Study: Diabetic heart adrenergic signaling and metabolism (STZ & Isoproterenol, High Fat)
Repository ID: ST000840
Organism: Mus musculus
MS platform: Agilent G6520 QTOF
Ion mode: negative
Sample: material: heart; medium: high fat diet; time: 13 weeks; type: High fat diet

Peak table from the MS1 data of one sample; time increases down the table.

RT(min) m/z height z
3.23 558.304 1.5e3 1
3.23 819.593 1.1e3 -
3.23 569.235 1.0e3 -
3.23 143.034 9.2e2 -
3.23 596.208 9.1e2 -
3.23 208.061 9.1e2 -
3.25 867.490 3.1e3 1
3.25 268.973 2.6e3 -
3.25 213.115 2.4e3 -
3.25 580.316 1.1e3 -
3.25 806.489 9.5e2 1
3.27 239.058 4.9e3 -
3.27 407.143 1.2e3 -
3.27 251.121 1.2e3 -
3.27 60.990 1.1e3 -
3.28 850.478 9.6e2 -
3.30 508.319 1.3e3 -
3.30 555.231 8.5e2 -
3.32 768.475 1.1e3 -
3.32 116.962 9.1e2 -
3.33 183.004 4.8e3 1
3.33 843.492 3.1e3 1
3.33 418.283 1.1e3 -
3.33 92.923 1.1e3 -
3.33 479.159 8.8e2 -
3.35 494.307 1.6e3 -
3.35 620.577 1.2e3 -
3.35 763.494 1.0e3 -
3.35 889.511 9.8e2 1
3.35 339.100 8.9e2 -
3.35 736.505 8.7e2 -
3.37 445.353 4.4e3 -
3.37 151.054 3.2e3 -
3.37 848.483 2.0e3 -
3.37 337.083 1.9e3 -
3.37 767.489 1.9e3 -
3.37 836.514 1.3e3 1
3.37 821.497 8.9e2 -
3.38 369.110 2.1e3 -
3.38 260.061 1.6e3 -
3.38 271.094 1.6e3 -
3.38 465.117 1.2e3 1
3.38 280.040 1.1e3 -
3.38 307.148 9.2e2 -
3.40 434.223 1.5e3 -
3.40 337.174 9.8e2 -
3.42 492.327 2.3e3 1
3.42 735.493 8.8e2 -
3.43 110.030 2.0e3 -
3.43 399.241 2.0e3 1
3.43 869.509 1.8e3 1
3.43 410.220 1.3e3 -
3.43 657.558 1.2e3 -
3.43 850.474 9.8e2 -
3.43 813.484 8.8e2 -
3.45 278.045 1.4e3 -
3.45 558.306 1.4e3 -
3.47 258.064 3.7e3 -
3.47 275.157 2.2e3 -
3.47 818.612 1.0e3 -
3.47 646.591 1.0e3 -
3.48 914.530 1.3e3 1
3.48 283.020 1.3e3 -
3.48 339.099 1.2e3 -
3.48 658.553 1.2e3 1
3.48 849.479 1.2e3 -
3.50 157.029 4.1e3 -
3.50 838.500 3.6e3 -
3.50 822.525 1.1e3 -
3.50 616.447 1.1e3 -
3.50 323.157 1.1e3 -
3.51 845.511 1.7e3 -
3.51 812.484 1.6e3 -
3.51 616.441 1.4e3 -
3.51 154.941 1.1e3 -
3.51 759.539 9.1e2 -
3.53 912.543 1.9e3 1
3.53 863.534 1.6e3 -
3.53 644.297 1.2e3 -
3.53 702.253 1.1e3 -
3.53 479.161 1.1e3 -
3.53 846.532 1.1e3 -
3.53 778.499 1.0e3 -
3.55 222.089 4.9e3 -
3.55 383.284 2.3e3 -
3.55 285.087 1.8e3 -
3.55 212.078 1.3e3 -
3.55 95.009 1.3e3 -
3.55 407.146 1.1e3 -
3.55 246.042 1.1e3 -
3.55 215.155 1.0e3 -
3.56 351.236 1.0e3 -
3.56 256.052 1.0e3 -
3.56 247.039 8.7e2 -
3.58 839.502 2.0e3 -
3.58 353.254 1.5e3 -
3.58 410.134 1.5e3 -
3.58 600.216 1.1e3 -
3.58 309.141 9.1e2 -
3.58 497.380 8.9e2 -
